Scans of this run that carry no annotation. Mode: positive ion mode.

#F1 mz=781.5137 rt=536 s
307.2617  0.11 | 309.2781  0.31 | 311.2969  0.10
777.5212  0.27 | 777.5717  0.09 | 778.0309  0.10
778.5363  0.11 | 778.8029  0.11 | 779.0239  0.09
781.5211  1.00

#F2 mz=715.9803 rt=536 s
307.2656  0.19 | 309.2793  0.26 | 310.2741  0.08
370.2051  0.08 | 653.6740  0.08 | 713.4230  0.08
713.5219  0.15 | 713.9530  0.13 | 714.4707  0.34
715.9849  1.00

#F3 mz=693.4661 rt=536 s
283.2631  0.16 | 307.2635  0.12 | 309.2799  0.15
379.1854  0.09 | 438.3559  0.09 | 690.4745  0.12
691.4688  0.22 | 691.5007  0.22 | 691.5533  0.10
693.4683  1.00

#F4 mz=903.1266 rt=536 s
737.5179  0.15 | 824.5340  0.19 | 884.5673  0.14
898.6417  0.12 | 899.6243  0.19 | 900.4496  0.19
900.5573  0.15 | 900.6458  0.13 | 901.6175  0.39
903.1199  1.00

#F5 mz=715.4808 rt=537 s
133.0862  0.07 | 309.2800  0.29 | 323.2602  0.07
711.4676  0.06 | 712.4736  0.14 | 713.0037  0.07
713.4122  0.09 | 713.5195  0.23 | 713.9705  0.08
715.4817  1.00

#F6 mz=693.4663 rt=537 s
177.1070  0.14 | 215.1536  0.12 | 307.2621  0.32
309.2790  0.24 | 673.5260  0.14 | 690.5113  0.15
690.5454  0.12 | 691.4684  0.36 | 691.9412  0.17
693.4651  1.00

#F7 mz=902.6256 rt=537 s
737.4911  0.13 | 803.5270  0.13 | 899.5667  0.13
899.6464  0.13 | 900.0567  0.11 | 900.1542  0.31
900.5370  0.11 | 900.5927  0.14 | 900.6406  0.18
902.6276  1.00

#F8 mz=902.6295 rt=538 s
177.1384  0.11 | 620.8247  0.11 | 834.2336  0.11
899.0882  0.10 | 899.6408  0.10 | 900.1228  0.11
900.5944  0.14 | 900.6577  0.16 | 901.0778  0.15
902.6235  1.00

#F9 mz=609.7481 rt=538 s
89.0569  0.16 | 139.0745  0.11 | 175.0688  0.10
214.1450  0.11 | 224.0660  0.12 | 273.1900  0.18
329.2285  0.20 | 447.2877  0.13 | 607.4106  0.13
609.7451  1.00

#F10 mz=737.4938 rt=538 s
177.1101  0.04 | 307.2699  0.08 | 309.2801  0.15
403.0213  0.05 | 566.0378  0.04 | 716.5034  0.05
735.3976  0.05 | 735.5052  0.09 | 735.5519  0.05
737.4912  1.00

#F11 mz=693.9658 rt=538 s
272.2022  0.17 | 309.2772  0.39 | 384.7579  0.20
668.0697  0.19 | 690.5248  0.30 | 691.4749  0.35
691.5079  0.30 | 691.9598  0.23 | 692.4581  0.67
693.9684  1.00

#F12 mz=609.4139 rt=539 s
117.0939  0.10 | 175.1325  0.11 | 243.2120  0.11
244.1664  0.11 | 260.2371  0.20 | 279.0625  0.14
329.2306  0.09 | 588.5380  0.16 | 607.3947  0.25
609.4054  1.00

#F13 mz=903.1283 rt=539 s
759.5464  0.07 | 822.5440  0.06 | 899.1445  0.06
899.6021  0.18 | 899.6604  0.08 | 900.1408  0.07
900.6489  0.06 | 901.1202  0.06 | 901.6159  0.33
903.1243  1.00

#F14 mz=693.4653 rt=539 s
89.0566  0.11 | 284.2816  0.10 | 309.2782  0.28
480.2988  0.10 | 690.9774  0.13 | 691.4516  0.10
691.5055  0.14 | 691.5466  0.10 | 691.9581  0.10
693.4607  1.00

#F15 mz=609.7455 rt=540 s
108.0837  0.10 | 117.0879  0.08 | 244.1656  0.14
261.2448  0.10 | 273.1823  0.08 | 583.3779  0.10
589.5598  0.08 | 606.4271  0.08 | 607.3920  0.16
609.7456  1.00

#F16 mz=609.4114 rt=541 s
117.0915  0.07 | 199.0966  0.07 | 279.0359  0.07
373.2546  0.13 | 396.8358  0.07 | 409.7744  0.06
412.2202  0.07 | 607.3954  0.13 | 607.9109  0.08
609.4125  1.00

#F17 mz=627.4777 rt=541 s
229.9247  0.08 | 477.9894  0.09 | 542.0166  0.08
611.3663  0.06 | 624.0359  1.00 | 624.4360  0.06
625.0355  0.31 | 625.3046  0.08 | 625.4857  0.05
627.4825  0.45

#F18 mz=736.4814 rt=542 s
274.2833  0.19 | 286.2124  0.19 | 308.1576  0.25
309.2788  0.56 | 411.3098  0.19 | 733.5482  0.21
734.4211  0.23 | 734.4664  0.25 | 734.5220  0.21
736.4897  1.00

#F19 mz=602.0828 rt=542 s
175.1306  0.27 | 186.1193  0.34 | 244.1666  0.32
272.1781  0.24 | 317.1723  1.00 | 318.1810  0.39
331.2272  0.32 | 599.3607  0.23 | 599.4039  0.45
599.7592  0.28

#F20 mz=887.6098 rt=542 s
175.1302  0.52 | 206.1434  0.52 | 211.1595  0.65
244.1707  0.65 | 293.1713  0.52 | 307.2655  0.57
802.0181  0.49 | 884.6679  0.83 | 885.1122  1.00
885.6568  0.73

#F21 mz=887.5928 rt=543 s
87.0426  0.18 | 117.0886  0.19 | 215.1473  0.23
273.1910  0.19 | 497.3263  0.15 | 503.3672  0.14
883.5646  0.20 | 885.6462  0.56 | 886.0518  0.16
887.6028  1.00

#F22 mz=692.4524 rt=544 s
124.0850  0.09 | 178.1214  0.11 | 641.4147  0.09
662.4506  0.09 | 666.9634  0.09 | 689.4959  0.18
689.9141  0.10 | 690.0030  0.11 | 690.5005  0.10
692.4597  1.00

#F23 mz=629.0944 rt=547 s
117.0884  0.16 | 190.9020  0.18 | 207.1358  0.15
209.1309  0.13 | 215.1512  0.26 | 247.8311  0.21
536.3627  0.14 | 627.2825  0.17 | 627.4147  0.41
629.0980  1.00

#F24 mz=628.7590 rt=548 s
87.0426  0.11 | 111.0834  0.09 | 175.1309  0.10
244.1570  0.09 | 253.1018  0.09 | 306.2033  0.09
380.2599  0.12 | 554.8039  0.09 | 625.5022  0.10
628.7546  1.00

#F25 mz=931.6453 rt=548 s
265.1406  0.09 | 592.9092  0.10 | 615.4132  0.10
787.0342  0.10 | 875.0919  0.10 | 927.6751  0.11
929.1442  0.13 | 929.5082  0.11 | 929.6760  0.36
931.6424  1.00

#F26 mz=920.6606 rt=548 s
117.0923  0.72 | 175.1310  0.60 | 185.1177  0.48
244.1643  0.54 | 250.9299  0.51 | 319.9294  0.44
877.2778  0.44 | 916.6104  1.00 | 917.1160  0.62
917.6725  0.52

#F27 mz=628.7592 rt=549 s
117.0882  0.08 | 186.1232  0.10 | 215.1407  0.08
247.8287  0.09 | 625.0252  0.07 | 625.4747  0.12
626.3149  0.07 | 626.4272  0.19 | 626.9786  0.06
628.7589  1.00

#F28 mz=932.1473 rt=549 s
309.2742  0.11 | 928.6104  0.07 | 928.9617  0.07
929.1198  0.08 | 929.1775  0.09 | 929.6281  0.15
929.6677  0.20 | 930.0840  0.07 | 930.1556  0.06
932.1489  1.00

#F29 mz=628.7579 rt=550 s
117.0897  0.08 | 175.1293  0.05 | 190.9028  0.07
273.1908  0.05 | 625.0236  0.06 | 625.5010  0.05
626.4178  0.12 | 626.4529  0.06 | 626.7068  0.05
628.7590  1.00

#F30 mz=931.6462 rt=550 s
87.0428  0.07 | 186.1223  0.12 | 303.2607  0.08
309.3021  0.07 | 638.4604  0.07 | 848.5560  0.08
927.6348  0.07 | 928.6610  0.15 | 929.6655  0.23
931.6545  1.00

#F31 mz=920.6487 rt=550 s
117.0938  0.31 | 173.1192  0.29 | 244.1662  0.31
677.9751  0.52 | 678.9612  0.31 | 789.9963  0.52
916.6243  0.67 | 917.1205  1.00 | 917.6230  0.88
918.6355  0.31

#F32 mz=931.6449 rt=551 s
273.1952  0.05 | 817.0555  0.05 | 848.0742  0.09
848.5761  0.07 | 928.1593  0.06 | 928.6569  0.07
929.1671  0.05 | 929.6668  0.10 | 929.9704  0.05
931.6428  1.00

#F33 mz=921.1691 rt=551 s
115.0733  0.33 | 117.0915  0.26 | 233.1637  0.20
273.1873  0.23 | 328.7726  0.19 | 677.9757  0.36
789.9937  0.49 | 917.1336  1.00 | 917.6309  0.76
918.1324  0.40

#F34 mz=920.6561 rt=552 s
214.1334  0.25 | 215.1472  0.30 | 244.1671  0.45
331.2271  0.33 | 677.9768  0.46 | 894.1155  0.24
916.6198  1.00 | 917.1225  0.82 | 917.6262  0.87
918.1334  0.36

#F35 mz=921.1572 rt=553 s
175.1341  0.40 | 186.1276  0.33 | 389.2549  0.21
677.9869  0.23 | 737.5042  0.21 | 789.9978  0.24
917.1208  1.00 | 917.6163  0.38 | 918.6284  0.23
919.6025  0.20

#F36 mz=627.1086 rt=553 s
229.9244  0.05 | 247.9339  0.07 | 308.9557  0.04
541.0026  0.04 | 560.0251  0.05 | 623.0303  0.16
623.4014  0.05 | 624.0346  1.00 | 625.0241  0.07
625.3221  0.04

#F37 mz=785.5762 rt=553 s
108.0847  0.17 | 132.0901  0.13 | 215.1441  0.26
781.5204  0.21 | 782.0184  0.26 | 782.0953  0.15
782.5413  0.43 | 783.0147  0.31 | 783.5424  0.18
785.5713  1.00

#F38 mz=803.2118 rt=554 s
117.0921  0.32 | 249.1696  0.28 | 467.8088  0.29
473.9842  0.29 | 784.0755  0.29 | 800.5244  0.35
801.0635  0.36 | 801.2429  0.38 | 801.5799  0.36
803.2222  1.00

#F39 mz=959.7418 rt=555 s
117.0904  0.08 | 145.1278  0.11 | 650.5331  0.11
715.4745  0.08 | 881.5908  0.18 | 955.7769  0.14
956.6252  0.13 | 957.5839  0.09 | 958.1885  0.12
959.7379  1.00

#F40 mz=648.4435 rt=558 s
117.0885  0.13 | 264.2672  0.27 | 603.4172  0.11
630.6147  0.10 | 642.0067  0.10 | 644.9352  0.17
645.1946  0.09 | 645.4404  0.21 | 645.4896  0.10
648.4401  1.00

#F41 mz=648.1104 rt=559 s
81.0295  0.10 | 108.0851  0.09 | 117.0911  0.10
264.2487  0.06 | 447.2728  0.08 | 644.9509  0.07
645.4892  0.13 | 646.3516  0.06 | 646.4514  0.07
648.1029  1.00

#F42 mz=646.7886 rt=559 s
117.0893  0.67 | 186.1241  0.93 | 267.1220  0.51
274.1807  0.54 | 460.2789  0.51 | 503.8781  0.61
583.2979  0.61 | 643.3357  0.58 | 643.4915  0.56
644.4702  1.00

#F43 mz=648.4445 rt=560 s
117.0914  0.12 | 175.1314  0.15 | 215.1445  0.10
233.1663  0.11 | 247.8301  0.09 | 479.3338  0.10
644.9456  0.11 | 645.4460  0.11 | 646.3950  0.13
648.4415  1.00

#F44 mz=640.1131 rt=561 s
117.0901  0.18 | 175.1364  0.25 | 247.1624  0.30
273.1696  0.17 | 331.2084  0.21 | 409.2676  0.21
447.3060  0.21 | 487.3217  0.22 | 638.0839  1.00
638.4360  0.35

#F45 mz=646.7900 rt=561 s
195.8127  0.56 | 215.1484  0.73 | 337.7195  0.57
457.1295  0.45 | 547.3518  0.43 | 581.4080  0.52
627.4955  0.48 | 644.3978  0.63 | 644.4535  0.42
644.9431  1.00

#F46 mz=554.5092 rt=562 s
81.0556  0.14 | 252.2659  0.31 | 264.2689  1.00
265.2765  0.16 | 282.2770  0.28 | 316.1727  0.14
518.4915  0.58 | 536.5048  0.42 | 537.5214  0.32
538.5032  0.15

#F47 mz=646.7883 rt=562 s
108.0847  1.00 | 116.0781  0.59 | 117.0882  0.55
175.1246  0.46 | 187.1277  0.48 | 264.2706  0.51
302.2098  0.70 | 419.2836  0.51 | 643.4689  0.60
644.6868  0.76

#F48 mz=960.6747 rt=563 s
185.1163  0.11 | 331.2209  0.13 | 457.3849  0.11
708.4742  0.12 | 853.5602  0.13 | 880.5582  0.11
900.9559  0.12 | 901.0021  0.11 | 958.6456  0.15
960.6658  1.00

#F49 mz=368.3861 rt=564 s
83.0776  0.10 | 99.1162  0.06 | 109.0989  0.07
137.0551  0.11 | 152.0343  0.07 | 229.2000  0.08
237.1109  0.08 | 249.1454  0.07 | 253.1064  0.07
368.3868  1.00

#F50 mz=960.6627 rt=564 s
333.2238  0.07 | 355.1438  0.10 | 533.8378  0.08
882.6116  0.07 | 900.6936  0.07 | 908.9442  0.08
957.1935  0.09 | 958.1632  0.07 | 958.9180  0.10
960.6614  1.00

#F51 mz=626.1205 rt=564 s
243.9430  0.05 | 245.9356  0.04 | 247.9338  0.04
269.9379  0.05 | 541.0070  0.06 | 622.0297  0.16
623.0319  1.00 | 624.0345  0.19

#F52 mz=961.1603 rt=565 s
225.0736  0.10 | 309.2790  0.11 | 337.1607  0.10
358.8727  0.10 | 557.4113  0.10 | 690.1086  0.10
958.7010  0.11 | 959.1168  0.12 | 959.1733  0.20
961.1641  1.00

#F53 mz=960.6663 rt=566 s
872.5661  0.12 | 873.0855  0.11 | 911.9438  0.08
956.7107  0.07 | 957.7314  0.08 | 958.2096  0.09
958.6057  0.08 | 958.6877  0.19 | 959.1245  0.10
960.6628  1.00

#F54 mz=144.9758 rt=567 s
121.9655  1.00 | 123.9627  0.11 | 131.9603  0.41

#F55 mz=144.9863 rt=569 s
121.9653  1.00 | 131.9617  0.34

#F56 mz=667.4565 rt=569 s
117.0889  0.22 | 186.1246  0.12 | 251.8093  0.09
307.7032  0.09 | 664.7614  0.15 | 665.3000  0.09
665.4423  0.15 | 665.4872  0.13 | 665.9487  0.18
667.4517  1.00

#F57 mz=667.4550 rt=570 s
80.9448  0.09 | 175.1293  0.14 | 248.1700  0.06
266.8362  0.06 | 267.1879  0.08 | 431.2895  0.08
665.3734  0.07 | 665.4697  0.17 | 665.5147  0.07
667.4468  1.00

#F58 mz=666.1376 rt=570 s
117.0912  0.96 | 185.1173  0.79 | 249.1583  0.58
307.2756  0.65 | 327.0818  1.00 | 439.2752  0.61
525.3039  0.63 | 551.3243  0.67 | 663.9243  0.61
664.4714  0.75

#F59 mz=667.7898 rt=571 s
233.1745  0.09 | 247.8306  0.10 | 267.1752  0.08
648.4254  0.07 | 664.4613  0.09 | 665.4557  0.07
665.9606  0.14 | 666.1462  0.07 | 666.2105  0.25
667.7868  1.00

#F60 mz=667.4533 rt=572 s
215.1483  0.06 | 302.2058  0.05 | 364.2491  0.06
385.2373  0.08 | 496.2274  0.06 | 649.0591  0.05
664.4523  0.06 | 665.4471  0.11 | 665.9461  0.09
667.4546  1.00
